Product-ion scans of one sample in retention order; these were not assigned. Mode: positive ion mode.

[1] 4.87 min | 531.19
241.964 | 46
269.036 | 29
289.301 | 21
319.083 | 44
362.312 | 43
385.284 | 25
426.173 | 20
431.145 | 27
433.961 | 26
434.716 | 25
435.289 | 32
444.177 | 22
451.038 | 29
467.009 | 46
469.158 | 65
470.065 | 30
471.045 | 41
477.149 | 35
478.055 | 27
484.167 | 24
485.067 | 41
486.525 | 78
487.242 | 141
488.242 | 100
490.133 | 25
494.092 | 47
495.063 | 140
495.684 | 54
496.199 | 125
498.328 | 29
503.323 | 44
512.137 | 27
513.020 | 999
514.062 | 262
522.228 | 40
522.821 | 74

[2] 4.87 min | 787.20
270.200 | 142
324.156 | 229
326.391 | 426
339.194 | 94
375.293 | 160
391.392 | 217
418.298 | 111
425.032 | 133
443.031 | 130
447.119 | 146
509.173 | 332
529.323 | 377
559.445 | 272
560.282 | 114
574.450 | 150
579.479 | 231
618.306 | 245
619.367 | 294
625.171 | 145
628.829 | 230
662.288 | 131
664.587 | 301
669.200 | 147
683.947 | 153
707.030 | 120
715.249 | 204
724.599 | 238
728.018 | 336
733.244 | 145
751.114 | 140
751.941 | 135
759.120 | 214
768.835 | 999
769.530 | 150
770.423 | 562
778.313 | 503

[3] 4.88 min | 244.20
181.937 | 21
198.101 | 35
199.008 | 44
226.128 | 202
226.995 | 999

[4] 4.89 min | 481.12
351.213 | 23
373.117 | 23
378.441 | 23
390.283 | 23
394.720 | 21
395.342 | 25
399.399 | 25
403.005 | 20
417.248 | 32
418.064 | 29
419.233 | 104
420.300 | 53
421.298 | 25
427.171 | 31
433.083 | 21
434.122 | 26
435.256 | 56
436.238 | 97
436.912 | 46
437.425 | 40
443.837 | 77
444.407 | 25
445.144 | 188
446.092 | 27
453.240 | 22
458.494 | 25
462.237 | 519
463.059 | 999
464.098 | 240
471.737 | 69
472.400 | 35

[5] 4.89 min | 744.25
254.314 | 82
288.357 | 76
298.278 | 64
362.242 | 98
364.128 | 85
389.379 | 94
409.948 | 86
414.852 | 91
439.840 | 118
450.968 | 184
469.880 | 137
470.846 | 155
476.535 | 63
530.737 | 62
531.700 | 129
542.085 | 73
554.114 | 73
580.454 | 75
599.364 | 77
609.202 | 77
625.055 | 105
628.877 | 103
642.654 | 152
646.877 | 156
670.139 | 95
697.628 | 185
698.325 | 124
700.010 | 113
700.762 | 87
708.166 | 305
709.025 | 147
712.420 | 106
721.405 | 167
725.552 | 229
726.082 | 999
727.145 | 488

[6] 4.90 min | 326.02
188.107 | 28
193.972 | 27
208.187 | 33
211.089 | 37
212.070 | 28
213.226 | 23
219.104 | 22
220.235 | 33
222.140 | 28
224.015 | 26
238.104 | 43
244.113 | 28
262.130 | 60
262.967 | 28
264.209 | 100
265.077 | 22
266.206 | 50
267.170 | 57
268.199 | 82
269.155 | 272
270.226 | 41
272.157 | 25
279.075 | 57
280.217 | 109
281.064 | 81
282.090 | 154
283.218 | 22
290.099 | 63
290.918 | 26
294.081 | 28
298.200 | 41
304.232 | 23
307.135 | 225
308.082 | 999
309.172 | 176
316.683 | 21

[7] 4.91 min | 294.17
95.942 | 27
139.130 | 28
164.161 | 21
180.027 | 21
204.168 | 22
206.139 | 26
206.981 | 23
210.160 | 24
214.032 | 47
216.078 | 22
218.134 | 25
220.189 | 36
230.179 | 88
232.230 | 52
234.269 | 60
248.068 | 87
249.119 | 94
250.084 | 99
251.157 | 48
252.096 | 52
258.053 | 54
259.005 | 54
262.156 | 24
266.192 | 36
275.111 | 45
276.095 | 999
277.072 | 173
278.945 | 21
282.171 | 22

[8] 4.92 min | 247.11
97.919 | 22
159.111 | 21
169.034 | 21
175.154 | 25
187.094 | 26
201.018 | 68
202.178 | 33
203.067 | 131
219.131 | 70
229.076 | 999
229.991 | 112
238.084 | 20

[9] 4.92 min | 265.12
190.117 | 20
191.047 | 25
192.037 | 35
205.048 | 27
206.973 | 22
216.068 | 25
219.130 | 134
220.054 | 40
221.045 | 291
223.111 | 22
229.033 | 33
235.048 | 23
237.129 | 57
247.051 | 999
247.981 | 209
256.142 | 24

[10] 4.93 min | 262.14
175.818 | 52
178.062 | 51
187.101 | 26
188.106 | 25
189.145 | 23
190.046 | 27
198.113 | 21
198.980 | 33
200.112 | 35
202.108 | 63
203.144 | 61
203.915 | 33
206.141 | 21
212.268 | 28
213.035 | 20
216.001 | 209
217.031 | 121
218.057 | 212
218.996 | 424
220.073 | 152
226.170 | 89
227.239 | 41
230.045 | 84
230.955 | 27
232.132 | 28
233.128 | 66
234.133 | 105
235.152 | 34
241.223 | 55
242.079 | 28
244.040 | 999
244.991 | 297
246.122 | 27
247.104 | 21

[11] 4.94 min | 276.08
129.091 | 31
131.030 | 29
133.852 | 31
136.018 | 25
158.050 | 24
172.061 | 33
184.077 | 27
192.119 | 24
194.098 | 23
202.116 | 41
203.086 | 30
204.110 | 37
211.964 | 38
214.227 | 102
214.982 | 41
215.945 | 168
217.135 | 53
217.980 | 56
220.154 | 31
229.162 | 49
230.103 | 270
231.116 | 55
232.093 | 188
233.067 | 67
234.157 | 62
240.075 | 110
240.937 | 31
246.221 | 51
247.175 | 42
248.135 | 122
257.128 | 173
258.098 | 999
259.062 | 375
261.129 | 98
264.233 | 31
267.034 | 105

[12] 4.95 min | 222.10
73.001 | 31
87.922 | 77
102.031 | 172
116.097 | 25
129.997 | 37
146.936 | 32
147.972 | 999
161.956 | 29
164.096 | 40
176.013 | 38
178.084 | 27
179.952 | 100
194.068 | 20
203.004 | 59
204.027 | 318
205.254 | 32

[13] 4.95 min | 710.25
307.670 | 50
340.281 | 56
395.229 | 78
419.259 | 57
431.167 | 51
437.228 | 62
438.366 | 58
460.948 | 47
492.199 | 57
538.986 | 73
554.399 | 109
563.352 | 100
578.219 | 103
592.418 | 77
602.702 | 63
612.264 | 173
621.494 | 62
627.750 | 122
639.038 | 187
646.124 | 50
649.084 | 72
650.246 | 153
656.265 | 79
657.126 | 52
658.545 | 51
664.159 | 60
666.489 | 91
675.141 | 271
686.096 | 60
687.095 | 60
688.730 | 99
691.459 | 119
692.047 | 999
692.553 | 137
693.274 | 309
700.624 | 261

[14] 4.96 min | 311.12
182.006 | 29
195.051 | 24
207.089 | 22
233.067 | 20
247.185 | 22
249.200 | 72
250.215 | 26
251.032 | 41
254.891 | 27
265.028 | 83
266.172 | 52
267.069 | 64
275.100 | 104
276.068 | 30
283.112 | 38
292.179 | 37
293.065 | 999
294.083 | 198
301.878 | 41

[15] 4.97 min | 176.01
84.104 | 64
89.111 | 98
94.097 | 60
97.992 | 32
101.951 | 83
102.925 | 24
107.070 | 36
113.009 | 31
116.040 | 46
118.018 | 43
119.090 | 20
119.874 | 47
129.927 | 258
130.990 | 61
131.987 | 55
133.044 | 98
134.132 | 89
135.004 | 138
144.060 | 89
148.102 | 326
149.196 | 73
155.070 | 31
157.984 | 999
158.958 | 178
166.050 | 45

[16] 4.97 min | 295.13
192.132 | 25
203.243 | 24
205.031 | 22
210.180 | 21
215.274 | 24
216.165 | 20
220.023 | 45
221.187 | 30
222.009 | 23
223.246 | 20
230.247 | 22
231.093 | 25
232.240 | 39
233.092 | 40
234.021 | 78
235.193 | 50
236.049 | 59
236.999 | 28
248.185 | 22
249.045 | 141
250.097 | 68
251.022 | 114
252.111 | 21
253.041 | 32
259.153 | 59
260.179 | 33
262.882 | 31
266.958 | 45
276.178 | 308
277.005 | 999
278.153 | 186
285.708 | 27

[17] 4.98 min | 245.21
169.061 | 27
185.129 | 21
199.023 | 73
200.062 | 84
201.018 | 43
202.101 | 59
202.930 | 25
210.135 | 75
213.212 | 39
217.160 | 49
226.991 | 329
228.012 | 999

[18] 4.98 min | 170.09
81.952 | 27
82.982 | 25
86.097 | 29
97.966 | 33
99.908 | 48
109.059 | 47
110.002 | 79
110.887 | 120
111.849 | 62
113.895 | 30
124.001 | 152
124.899 | 92
125.879 | 116
126.872 | 48
127.960 | 406
129.094 | 61
137.928 | 60
139.152 | 28
140.140 | 46
142.047 | 194
143.115 | 41
151.992 | 999
153.066 | 388
161.049 | 34

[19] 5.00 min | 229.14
83.031 | 38
85.917 | 25
115.977 | 513
125.984 | 31
128.967 | 147
141.166 | 53
142.019 | 38
147.046 | 156
159.120 | 42
169.111 | 57
170.083 | 36
172.956 | 28
183.184 | 98
184.221 | 95
185.089 | 64
186.008 | 56
186.979 | 30
187.877 | 21
193.174 | 119
198.024 | 29
201.053 | 107
210.999 | 999
212.095 | 128
220.152 | 34

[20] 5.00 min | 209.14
103.096 | 30
104.053 | 151
126.973 | 23
131.037 | 303
131.928 | 780
136.948 | 41
139.063 | 26
144.937 | 20
149.033 | 180
150.088 | 515
150.996 | 41
153.011 | 60
163.026 | 197
164.896 | 198
166.076 | 63
167.062 | 93
178.969 | 49
181.096 | 110
187.901 | 77
191.035 | 999
192.016 | 108
193.232 | 22

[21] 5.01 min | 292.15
96.059 | 22
202.205 | 51
204.217 | 21
206.174 | 25
208.077 | 23
212.219 | 28
218.077 | 30
220.101 | 25
230.043 | 32
231.158 | 35
232.127 | 48
233.067 | 28
234.110 | 30
246.041 | 82
247.043 | 84
248.094 | 63
249.188 | 48
250.161 | 23
256.059 | 102
256.793 | 26
260.119 | 41
263.201 | 33
273.303 | 22
274.098 | 999
274.997 | 200
282.910 | 40

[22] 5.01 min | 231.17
71.882 | 873
96.029 | 46
114.919 | 22
131.976 | 190
145.860 | 30
149.003 | 24
149.907 | 35
153.148 | 24
157.064 | 22
171.108 | 46
172.152 | 69
174.961 | 54
185.052 | 261
186.198 | 87
187.074 | 78
187.970 | 27
189.111 | 139
189.787 | 29
194.967 | 40
199.221 | 22
201.113 | 53
201.990 | 55
203.122 | 379
208.165 | 34
212.945 | 999
214.004 | 282
216.058 | 27
221.907 | 191
222.920 | 69

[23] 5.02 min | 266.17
178.171 | 44
180.048 | 33
187.002 | 21
191.978 | 36
202.187 | 35
204.092 | 51
205.139 | 23
206.111 | 73
208.115 | 71
213.821 | 23
220.079 | 140
221.253 | 39
222.098 | 145
224.164 | 28
230.237 | 44
231.244 | 22
234.216 | 32
235.138 | 28
236.135 | 20
238.124 | 87
248.094 | 999
249.046 | 133
257.285 | 61

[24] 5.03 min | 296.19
163.144 | 29
182.186 | 24
215.893 | 22
217.127 | 21
223.168 | 22
232.101 | 52
233.128 | 55
234.174 | 56
235.172 | 43
236.106 | 38
237.018 | 79
248.020 | 28
250.215 | 134
251.115 | 48
252.005 | 117
253.168 | 28
254.155 | 21
260.108 | 77
264.095 | 56
278.069 | 999
279.066 | 267
287.133 | 36
296.189 | 120

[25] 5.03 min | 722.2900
245.120 | 38
337.260 | 54
342.932 | 90
352.221 | 70
364.058 | 61
388.992 | 51
426.351 | 45
440.175 | 40
443.030 | 42
455.203 | 48
482.242 | 90
513.032 | 55
529.656 | 79
560.119 | 126
562.416 | 179
591.233 | 52
603.716 | 60
615.204 | 43
635.153 | 75
638.607 | 116
640.082 | 44
642.196 | 64
644.062 | 63
650.646 | 147
660.566 | 77
661.178 | 64
669.210 | 115
677.114 | 44
678.144 | 71
686.211 | 118
686.946 | 51
704.066 | 999
705.239 | 286
705.896 | 180
708.759 | 111
713.236 | 92

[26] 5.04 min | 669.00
224.907 | 60
273.224 | 49
342.165 | 41
380.107 | 47
416.808 | 56
442.117 | 51
448.184 | 44
455.811 | 95
482.991 | 40
493.149 | 89
526.247 | 77
532.558 | 94
561.842 | 45
569.983 | 128
571.297 | 55
579.960 | 43
586.875 | 45
588.675 | 47
589.228 | 101
591.148 | 63
593.039 | 56
595.141 | 65
595.930 | 47
614.953 | 79
622.357 | 73
624.248 | 134
625.375 | 119
626.263 | 74
632.097 | 152
632.910 | 253
634.039 | 38
637.503 | 45
650.190 | 598
651.097 | 999
652.237 | 191
659.142 | 58

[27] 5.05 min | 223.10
84.035 | 29
101.991 | 285
102.960 | 74
129.957 | 64
146.956 | 36
148.048 | 999
148.962 | 380
162.086 | 22
163.014 | 79
163.999 | 52
177.067 | 104
178.120 | 23
179.171 | 57
180.092 | 53
181.036 | 45
204.096 | 176
205.089 | 328
206.047 | 72
206.986 | 34
223.096 | 180

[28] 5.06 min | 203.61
110.966 | 26
111.964 | 32
126.003 | 206
127.033 | 20
129.940 | 25
146.152 | 42
147.104 | 57
157.160 | 79
158.203 | 107
159.991 | 113
161.028 | 66
162.155 | 88
167.993 | 105
170.995 | 27
175.116 | 125
180.231 | 36
185.007 | 999
186.032 | 498
187.168 | 52
188.186 | 45
194.220 | 90

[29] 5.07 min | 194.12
147.990 | 999
148.946 | 32
152.878 | 63
166.040 | 22
175.988 | 216
177.120 | 29

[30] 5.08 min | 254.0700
83.978 | 94
101.999 | 999
129.992 | 68
147.977 | 50
161.942 | 88
170.073 | 49
179.931 | 428
193.886 | 21
207.953 | 24
210.115 | 21
212.004 | 38
235.037 | 73
236.029 | 265

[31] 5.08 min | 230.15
72.022 | 53
82.914 | 46
83.931 | 118
84.987 | 43
95.962 | 188
96.952 | 182
101.945 | 65
111.016 | 83
111.938 | 131
113.915 | 579
125.075 | 61
126.012 | 257
127.066 | 40
127.948 | 58
129.974 | 55
140.017 | 41
142.142 | 68
152.078 | 148
153.040 | 91
154.093 | 47
165.960 | 53
168.205 | 46
170.044 | 185
176.174 | 60
184.099 | 99
185.029 | 92
186.090 | 42
187.998 | 113
194.173 | 286
195.125 | 53
201.978 | 117
209.156 | 42
212.014 | 999
212.972 | 228
214.971 | 37
221.102 | 36

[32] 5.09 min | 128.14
58.982 | 46
71.902 | 103
81.961 | 33
82.954 | 170
83.969 | 23
85.007 | 28
86.005 | 53
98.057 | 32
99.982 | 81
100.955 | 150
109.929 | 135
111.015 | 999

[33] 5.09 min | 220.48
99.880 | 22
129.008 | 38
133.958 | 22
135.135 | 49
135.892 | 159
139.084 | 24
145.897 | 60
147.988 | 44
149.170 | 30
149.969 | 30
158.975 | 24
159.945 | 36
161.088 | 39
162.072 | 29
164.065 | 141
164.912 | 67
174.028 | 221
175.120 | 96
176.059 | 168
177.080 | 157
178.147 | 149
179.162 | 158
183.943 | 27
185.062 | 21
189.126 | 31
192.114 | 159
193.170 | 40
199.853 | 32
202.019 | 663
203.050 | 999
204.054 | 129
205.086 | 44
211.174 | 44
212.160 | 33

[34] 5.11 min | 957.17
282.752 | 141
404.215 | 37
452.118 | 43
482.025 | 40
482.583 | 58
548.976 | 84
721.255 | 168
737.206 | 41
774.694 | 58
780.017 | 255
790.797 | 40
896.193 | 68
897.074 | 163
902.045 | 22
912.120 | 80
913.033 | 50
920.487 | 89
921.443 | 60
938.329 | 999
939.056 | 209

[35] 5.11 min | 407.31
197.128 | 21
274.994 | 21
281.163 | 22
318.033 | 34
319.214 | 25
320.230 | 23
328.208 | 21
329.297 | 29
343.083 | 38
345.138 | 66
346.222 | 46
347.061 | 55
348.122 | 69
361.150 | 97
362.109 | 62
363.218 | 142
363.942 | 36
371.015 | 146
371.984 | 160
389.102 | 999
390.101 | 530
391.190 | 40
397.992 | 61

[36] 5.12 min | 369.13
265.229 | 21
271.986 | 30
280.170 | 27
290.155 | 85
306.109 | 45
307.160 | 51
308.166 | 154
309.054 | 46
310.155 | 25
322.262 | 22
323.096 | 113
324.045 | 65
325.066 | 96
332.139 | 22
333.099 | 101
334.208 | 35
341.395 | 50
350.087 | 329
351.140 | 999
352.080 | 245
369.131 | 22

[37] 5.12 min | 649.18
259.144 | 43
262.195 | 37
331.241 | 38
332.019 | 48
374.987 | 40
394.039 | 56
418.869 | 31
456.405 | 185
460.204 | 38
477.289 | 100
501.239 | 54
501.904 | 52
509.997 | 57
517.097 | 36
526.865 | 60
545.326 | 61
571.116 | 34
572.120 | 32
574.247 | 106
575.177 | 34
576.071 | 52
587.061 | 166
594.968 | 108
596.242 | 59
603.197 | 135
604.410 | 65
605.242 | 320
612.337 | 153
613.185 | 242
613.791 | 28
617.110 | 80
626.360 | 148
630.285 | 53
631.009 | 999
631.849 | 473
639.677 | 61

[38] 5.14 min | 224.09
72.889 | 33
73.889 | 28
75.976 | 45
84.014 | 32
101.945 | 291
103.021 | 35
120.041 | 33
130.132 | 26
148.010 | 620
148.964 | 275
149.967 | 999
158.043 | 25
163.064 | 23
164.039 | 60
164.946 | 28
178.006 | 114
180.076 | 35
181.932 | 79
182.852 | 24
196.005 | 24
205.019 | 118
206.032 | 401

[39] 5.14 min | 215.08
81.970 | 7
113.985 | 7
122.982 | 6
126.982 | 6
143.058 | 16
145.138 | 6
151.091 | 6
152.137 | 9
155.046 | 40
156.175 | 11
157.026 | 10
167.201 | 6
168.015 | 136
169.173 | 16
170.154 | 13
172.074 | 8
172.912 | 9
182.104 | 10
183.137 | 17
184.974 | 6
186.054 | 11
187.217 | 26
194.111 | 6
196.211 | 15
197.092 | 128
197.989 | 39
200.031 | 267
200.931 | 8
215.079 | 999

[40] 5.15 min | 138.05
82.057 | 54
90.862 | 25
94.031 | 24
95.013 | 82
95.968 | 243
97.017 | 180
98.085 | 44
109.087 | 56
109.955 | 253
111.007 | 220
119.952 | 709
120.878 | 539
138.050 | 999

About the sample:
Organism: Spheciospongia vesparium
Instrument: 7T LTQ FT Ultra, Thermo Fisher Scientific
Material: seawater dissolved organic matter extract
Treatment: exhalent seawater
Method: reverse phase LC, positive ESI, FT-ICR
Setting: near-shore hard bottom reef
Title: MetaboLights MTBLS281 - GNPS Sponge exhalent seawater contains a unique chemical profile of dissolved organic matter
